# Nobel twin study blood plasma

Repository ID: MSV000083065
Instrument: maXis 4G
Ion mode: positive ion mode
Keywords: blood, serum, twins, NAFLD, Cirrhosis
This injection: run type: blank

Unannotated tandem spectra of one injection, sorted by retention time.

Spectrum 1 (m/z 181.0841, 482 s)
# mass,norm. int.
97.970,15
123.043,56
123.078,17
139.929,20
140.950,11
141.959,9
156.134,20
158.970,14
159.968,18
181.084,100

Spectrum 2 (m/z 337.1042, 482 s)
# mass,norm. int.
131.088,14
167.142,12
176.031,12
181.096,14
187.033,14
202.973,20
256.995,16
268.080,14
277.138,13
337.106,100

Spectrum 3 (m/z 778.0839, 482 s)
# mass,norm. int.
97.066,21
181.087,21
297.938,24
353.850,19
389.954,19
506.122,21
559.169,21
693.022,20
693.997,100
736.022,46

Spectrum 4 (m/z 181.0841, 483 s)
# mass,norm. int.
95.974,6
97.967,9
113.962,12
123.042,30
156.133,11
157.968,10
158.971,11
159.970,20
177.964,6
181.085,100

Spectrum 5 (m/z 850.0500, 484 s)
# mass,norm. int.
149.945,6
175.993,8
180.073,6
236.958,11
241.953,6
655.970,8
675.995,13
808.001,100
809.011,22
850.038,17

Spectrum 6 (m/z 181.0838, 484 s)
# mass,norm. int.
84.943,15
109.103,19
111.969,13
113.972,13
123.042,34
123.077,25
137.967,12
159.972,36
165.103,14
181.086,100

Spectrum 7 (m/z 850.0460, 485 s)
# mass,norm. int.
153.003,6
227.925,5
245.941,11
248.924,7
312.944,6
317.938,6
675.989,5
807.999,100
808.997,19
850.038,12

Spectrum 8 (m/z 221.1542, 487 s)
# mass,norm. int.
119.005,15
137.061,26
139.925,13
147.079,15
151.076,22
163.109,18
165.093,100
166.092,19
167.020,20
221.157,82

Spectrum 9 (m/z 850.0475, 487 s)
# mass,norm. int.
155.980,5
245.938,7
319.930,6
328.965,5
607.001,6
675.981,11
807.924,8
807.997,100
809.006,24
850.048,9

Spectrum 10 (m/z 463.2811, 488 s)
# mass,norm. int.
80.949,8
125.068,8
193.065,8
218.036,8
243.136,100
244.139,23
254.000,10
261.148,14
319.236,8
394.979,8

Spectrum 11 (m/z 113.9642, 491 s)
# mass,norm. int.
90.021,16
90.948,58
91.002,20
100.008,18
103.014,15
109.027,19
111.973,15
113.963,100

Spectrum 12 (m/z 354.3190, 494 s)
# mass,norm. int.
77.005,15
95.018,16
131.089,11
147.083,12
197.085,10
313.291,48
331.304,100
332.307,33
349.311,19
354.315,19

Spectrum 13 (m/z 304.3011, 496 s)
# mass,norm. int.
91.056,31
92.057,7
125.985,8
133.099,7
137.006,7
149.094,7
187.025,8
212.239,13
302.303,8
304.303,100

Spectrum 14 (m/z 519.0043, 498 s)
# mass,norm. int.
177.096,15
296.058,19
355.174,18
411.882,15
439.049,14
451.478,15
478.228,16
498.486,18
507.498,100
516.528,19

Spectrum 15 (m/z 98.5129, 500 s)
# mass,norm. int.
77.999,33
87.002,50
95.010,15
95.985,5
96.010,100

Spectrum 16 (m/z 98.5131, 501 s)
# mass,norm. int.
78.001,18
79.018,8
87.005,100
88.028,19
96.011,67

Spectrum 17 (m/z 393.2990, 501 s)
# mass,norm. int.
184.070,24
195.033,19
198.847,23
225.925,19
243.047,21
264.004,21
323.942,20
351.155,21
369.182,20
393.300,100

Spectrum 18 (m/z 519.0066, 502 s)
# mass,norm. int.
155.002,18
188.882,17
247.910,19
257.086,19
310.898,17
321.940,17
378.290,18
405.978,18
507.496,100
507.998,19

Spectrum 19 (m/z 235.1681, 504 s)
# mass,norm. int.
99.985,9
113.062,10
115.960,10
139.001,12
149.015,13
170.946,12
179.107,27
207.057,10
215.990,11
235.170,100

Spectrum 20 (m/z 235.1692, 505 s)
# mass,norm. int.
99.984,8
114.953,8
139.008,8
153.974,8
176.899,9
179.111,20
183.910,8
194.049,10
217.039,7
235.172,100

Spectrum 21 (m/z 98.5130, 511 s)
# mass,norm. int.
79.000,13
82.996,9
87.006,100
87.107,8
88.023,10
95.029,5
96.010,56

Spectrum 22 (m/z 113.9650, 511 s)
# mass,norm. int.
90.944,14
91.002,37
100.946,13
113.964,100

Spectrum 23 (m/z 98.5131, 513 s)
# mass,norm. int.
77.998,9
83.996,4
86.008,11
87.006,100
90.949,8
96.010,74
97.007,12

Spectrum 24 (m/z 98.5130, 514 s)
# mass,norm. int.
78.000,12
86.007,15
87.005,100
95.012,13
96.009,47
97.011,58

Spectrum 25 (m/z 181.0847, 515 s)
# mass,norm. int.
123.042,20
131.973,13
137.977,13
139.928,25
140.957,18
141.957,28
152.021,18
159.090,14
159.969,21
181.086,100

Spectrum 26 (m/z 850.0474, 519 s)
# mass,norm. int.
228.911,6
247.936,7
312.148,6
411.940,7
437.144,6
563.990,6
807.997,100
809.002,18
846.530,9
850.043,12

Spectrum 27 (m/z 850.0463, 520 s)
# mass,norm. int.
171.994,9
245.936,15
248.915,9
294.677,9
329.210,9
493.732,8
675.977,33
807.997,100
808.999,43
850.043,14

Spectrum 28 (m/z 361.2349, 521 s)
# mass,norm. int.
95.016,14
99.045,12
184.109,15
213.009,13
310.864,13
315.018,14
336.954,18
342.254,12
343.674,14
361.237,100

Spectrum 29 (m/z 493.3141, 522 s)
# mass,norm. int.
132.960,11
149.015,12
171.063,12
175.035,10
263.847,11
321.007,12
362.161,14
401.015,14
440.886,13
493.316,100

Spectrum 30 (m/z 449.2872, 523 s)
# mass,norm. int.
134.904,22
141.034,19
223.001,18
237.976,20
293.134,21
313.099,19
394.076,22
409.952,22
420.706,19
449.285,100

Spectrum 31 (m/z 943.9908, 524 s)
# mass,norm. int.
99.081,17
121.102,16
175.030,17
191.063,20
227.001,19
265.059,16
445.957,17
774.977,24
868.640,21
943.986,100

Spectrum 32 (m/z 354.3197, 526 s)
# mass,norm. int.
95.017,25
147.085,21
167.025,17
181.067,15
195.010,21
197.071,22
313.290,19
331.308,100
336.114,25
349.305,23

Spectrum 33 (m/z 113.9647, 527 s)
# mass,norm. int.
86.060,9
90.948,18
91.004,13
100.007,12
100.926,7
101.007,33
113.965,100

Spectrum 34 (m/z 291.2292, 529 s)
# mass,norm. int.
85.072,14
99.119,13
132.961,12
137.098,11
170.077,10
179.107,10
218.865,19
220.962,12
269.030,10
291.228,100

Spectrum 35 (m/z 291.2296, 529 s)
# mass,norm. int.
83.023,10
137.007,9
163.077,9
199.991,9
207.031,9
249.081,11
258.864,9
266.029,9
268.940,11
291.229,100

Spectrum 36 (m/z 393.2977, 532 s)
# mass,norm. int.
80.953,14
85.031,14
124.990,15
152.893,16
188.934,15
192.109,18
363.173,16
370.017,16
379.867,19
393.302,100

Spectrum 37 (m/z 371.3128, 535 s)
# mass,norm. int.
98.984,18
129.054,100
147.076,26
148.071,16
149.013,14
276.127,14
278.944,14
294.975,16
295.023,18
364.257,17

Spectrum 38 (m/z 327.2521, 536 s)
# mass,norm. int.
95.017,89
114.094,77
119.087,85
185.894,65
197.079,73
221.234,64
273.181,74
288.130,100
297.852,73
300.139,74

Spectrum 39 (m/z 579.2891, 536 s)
# mass,norm. int.
103.983,13
206.061,12
231.040,17
239.028,16
301.140,100
302.149,26
451.313,12
462.986,12
548.499,23
558.454,13

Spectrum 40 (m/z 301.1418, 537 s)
# mass,norm. int.
97.101,5
111.117,6
123.084,5
214.916,5
235.038,5
258.252,5
281.183,5
284.925,5
293.161,5
301.143,100

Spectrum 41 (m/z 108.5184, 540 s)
# mass,norm. int.
77.999,31
80.940,21
86.006,36
87.005,73
87.998,23
93.010,16
95.013,19
96.009,100
98.012,44
105.014,30

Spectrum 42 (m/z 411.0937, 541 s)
# mass,norm. int.
135.087,22
139.077,22
169.875,16
211.134,16
251.093,23
283.087,16
328.185,17
385.111,20
389.088,20
411.095,100

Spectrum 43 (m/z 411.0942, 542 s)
# mass,norm. int.
95.086,11
138.990,12
267.129,11
290.030,18
294.942,11
297.188,14
322.056,11
339.920,12
378.997,11
411.096,100

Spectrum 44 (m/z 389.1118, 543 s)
# mass,norm. int.
167.058,36
182.994,28
196.978,23
207.031,31
209.012,43
223.062,100
225.043,98
281.055,35
299.063,34
357.141,29

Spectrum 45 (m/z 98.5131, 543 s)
# mass,norm. int.
82.998,20
86.009,31
87.005,68
88.004,17
90.005,20
96.010,100
96.096,7
96.995,15

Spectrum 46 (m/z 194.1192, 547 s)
# mass,norm. int.
97.995,13
107.047,13
135.046,64
140.907,13
153.019,12
153.953,15
169.959,12
172.981,13
184.970,12
194.121,100

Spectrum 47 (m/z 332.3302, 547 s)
# mass,norm. int.
80.949,13
91.058,23
149.060,13
172.992,9
174.979,13
175.041,11
240.269,11
251.908,11
290.875,12
332.333,100

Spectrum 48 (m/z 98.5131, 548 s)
# mass,norm. int.
78.000,18
81.034,8
87.006,87
87.074,5
88.003,15
88.025,18
96.009,100
97.011,23

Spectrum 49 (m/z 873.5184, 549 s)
# mass,norm. int.
271.150,7
289.118,6
293.134,5
315.177,7
422.023,6
447.301,5
524.034,6
555.142,6
871.560,6
873.520,100

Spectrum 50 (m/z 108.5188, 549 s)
# mass,norm. int.
81.999,16
84.011,20
86.006,19
87.004,100
88.009,7
90.903,42
95.012,12
96.009,54
97.030,15
99.947,5

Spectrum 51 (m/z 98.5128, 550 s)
# mass,norm. int.
77.998,7
86.123,9
87.006,100
96.009,48
96.997,17

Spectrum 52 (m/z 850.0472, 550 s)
# mass,norm. int.
151.004,10
228.908,10
246.924,13
247.939,10
546.028,12
675.985,10
808.003,100
809.003,17
846.474,10
850.053,33

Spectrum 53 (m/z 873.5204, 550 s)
# mass,norm. int.
187.007,4
213.118,4
256.000,5
377.100,4
429.485,4
552.108,5
774.071,5
803.423,5
869.564,8
873.517,100

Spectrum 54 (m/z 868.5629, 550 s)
# mass,norm. int.
140.089,23
161.084,23
181.085,25
195.006,25
211.060,25
277.212,34
551.288,28
716.765,29
816.126,24
868.558,100

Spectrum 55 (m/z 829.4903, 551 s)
# mass,norm. int.
183.064,4
309.150,3
336.390,4
525.008,4
534.820,4
541.044,3
579.320,4
761.371,4
825.528,5
829.491,100

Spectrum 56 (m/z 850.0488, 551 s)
# mass,norm. int.
147.085,7
191.040,6
247.932,9
256.968,6
432.356,7
655.972,11
675.968,14
716.601,7
808.002,100
809.005,16

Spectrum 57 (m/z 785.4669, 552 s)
# mass,norm. int.
118.079,4
184.071,8
271.149,9
386.671,3
419.190,3
507.489,2
551.278,3
605.542,2
782.495,3
785.465,100

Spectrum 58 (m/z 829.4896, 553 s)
# mass,norm. int.
136.921,6
196.901,6
198.096,6
347.147,5
410.701,6
421.865,9
808.004,7
820.204,6
826.555,7
829.490,100

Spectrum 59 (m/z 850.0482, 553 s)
# mass,norm. int.
236.963,12
246.924,14
407.047,9
517.565,9
567.957,10
655.975,9
675.979,14
807.990,100
808.998,23
850.044,33

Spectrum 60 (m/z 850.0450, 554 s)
# mass,norm. int.
212.100,8
214.882,9
238.853,8
248.919,13
607.963,9
675.980,29
807.998,100
809.006,32
815.095,9
850.042,23
